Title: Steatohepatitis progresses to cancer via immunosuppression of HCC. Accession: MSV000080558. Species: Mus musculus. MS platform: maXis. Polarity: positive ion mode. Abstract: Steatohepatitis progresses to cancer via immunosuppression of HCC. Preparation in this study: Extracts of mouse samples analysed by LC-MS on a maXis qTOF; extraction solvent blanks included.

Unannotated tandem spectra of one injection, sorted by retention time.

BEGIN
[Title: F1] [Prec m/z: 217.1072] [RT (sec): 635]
[109.099,11.9%];[133.931,10.9%];[152.144,10.0%];[176.069,9.5%];[177.093,19.0%];[197.119,19.0%];[207.140,5.2%];[217.107,100.0%]
END

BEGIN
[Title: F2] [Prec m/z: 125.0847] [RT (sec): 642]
[79.041,25.9%];[80.047,17.2%];[84.962,50.0%];[115.965,21.6%];[125.084,100.0%]
END

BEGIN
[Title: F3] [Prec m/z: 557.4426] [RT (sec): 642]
[81.067,3.5%];[85.101,3.7%];[111.117,3.6%];[112.030,12.3%];[119.087,4.5%];[131.009,5.6%];[149.013,6.0%];[184.064,4.1%];[188.114,4.2%];[207.143,3.5%]
[222.034,4.4%];[223.061,6.2%];[245.161,15.5%];[267.292,3.6%];[286.888,3.5%];[322.183,4.6%];[341.237,9.6%];[341.291,3.5%];[359.249,14.0%];[365.048,3.5%]
[368.284,4.1%];[378.290,100.0%];[378.793,45.1%];[379.026,3.9%];[379.299,9.4%];[383.340,4.4%];[431.382,3.6%];[557.445,27.3%]
END

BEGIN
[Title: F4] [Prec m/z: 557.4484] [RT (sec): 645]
[112.019,4.4%];[112.034,4.4%];[119.075,4.8%];[123.044,3.5%];[149.016,9.0%];[217.188,3.5%];[223.048,3.5%];[224.060,3.9%];[225.044,3.5%];[245.161,19.8%]
[295.237,5.6%];[303.210,3.9%];[317.111,3.5%];[323.226,8.7%];[341.237,15.2%];[342.246,4.5%];[359.245,8.3%];[373.109,4.1%];[378.291,100.0%];[378.796,50.7%]
[379.306,13.4%];[380.291,8.3%];[397.267,4.3%];[415.283,15.6%];[439.351,4.5%];[503.171,3.6%];[554.401,9.5%];[557.449,48.9%]
END

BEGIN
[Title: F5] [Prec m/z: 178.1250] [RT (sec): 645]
[119.052,11.5%];[121.076,7.1%];[122.056,7.4%];[155.974,10.8%];[178.123,100.0%]
END

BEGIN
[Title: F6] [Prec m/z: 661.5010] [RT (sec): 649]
[109.099,1.3%];[193.031,1.3%];[211.102,1.3%];[248.091,1.6%];[265.023,1.3%];[279.237,1.3%];[280.240,1.9%];[302.331,1.4%];[303.696,2.0%];[313.193,1.3%]
[321.216,1.2%];[337.237,58.7%];[338.242,17.6%];[343.253,1.3%];[347.260,16.8%];[348.260,3.3%];[349.266,1.3%];[382.253,1.4%];[495.218,1.7%];[495.272,4.5%]
[496.268,1.4%];[608.383,1.5%];[623.266,1.5%];[644.564,1.4%];[658.466,2.5%];[659.333,2.6%];[659.489,4.4%];[661.504,100.0%]
END

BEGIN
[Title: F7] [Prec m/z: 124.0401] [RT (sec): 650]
[96.041,2.1%];[124.040,100.0%]
END

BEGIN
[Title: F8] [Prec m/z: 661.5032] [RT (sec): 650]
[163.146,1.4%];[199.062,1.3%];[216.139,1.4%];[291.153,1.4%];[302.190,1.7%];[307.111,1.5%];[317.065,1.3%];[337.237,56.7%];[338.243,8.7%];[339.244,4.3%]
[347.260,13.9%];[348.257,2.4%];[383.143,2.0%];[439.211,1.3%];[481.838,1.5%];[495.270,4.2%];[551.321,4.7%];[607.403,1.9%];[608.384,1.4%];[612.349,1.7%]
[638.121,1.3%];[648.477,1.5%];[658.465,1.8%];[658.524,1.4%];[659.427,1.6%];[659.476,3.4%];[659.580,1.7%];[661.500,100.0%]
END

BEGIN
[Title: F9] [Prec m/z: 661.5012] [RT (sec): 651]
[170.992,3.3%];[190.090,3.1%];[256.835,2.6%];[311.276,2.8%];[336.834,2.7%];[337.237,63.0%];[338.237,10.2%];[347.257,14.1%];[348.260,3.5%];[350.184,2.6%]
[369.350,4.5%];[381.278,2.5%];[383.135,2.8%];[439.205,5.2%];[440.218,3.9%];[478.263,3.1%];[495.260,4.4%];[496.270,7.4%];[498.338,2.9%];[543.405,2.5%]
[551.336,3.7%];[608.394,2.4%];[642.750,3.3%];[656.351,2.7%];[658.484,2.5%];[658.913,2.8%];[659.478,6.4%];[661.501,100.0%]
END

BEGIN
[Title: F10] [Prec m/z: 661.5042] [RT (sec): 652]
[120.098,3.5%];[121.041,3.4%];[141.096,3.2%];[159.123,2.9%];[161.132,3.7%];[327.082,5.3%];[337.236,61.0%];[338.234,9.0%];[339.243,4.3%];[347.255,7.8%]
[381.300,9.9%];[383.144,5.6%];[417.683,3.1%];[439.204,4.3%];[444.187,3.4%];[488.472,3.4%];[495.269,4.4%];[524.508,2.9%];[526.384,3.0%];[531.550,3.7%]
[551.325,5.4%];[572.254,3.0%];[607.405,3.1%];[657.506,3.0%];[658.434,4.5%];[659.502,4.4%];[659.539,4.8%];[661.500,100.0%]
END

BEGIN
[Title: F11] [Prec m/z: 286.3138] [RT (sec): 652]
[83.026,10.3%];[85.098,7.4%];[118.108,5.1%];[168.032,5.4%];[215.892,4.6%];[223.081,6.3%];[223.244,7.1%];[235.898,6.3%];[244.126,6.0%];[245.885,4.9%]
[254.185,7.4%];[272.696,9.1%];[282.151,8.3%];[284.300,8.9%];[286.313,100.0%]
END

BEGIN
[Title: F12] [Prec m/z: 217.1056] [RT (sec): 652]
[85.099,10.2%];[97.993,6.5%];[124.094,18.8%];[148.928,10.6%];[151.941,9.0%];[168.097,5.3%];[174.956,19.6%];[182.079,7.3%];[195.021,11.0%];[206.115,16.7%]
[217.107,100.0%]
END
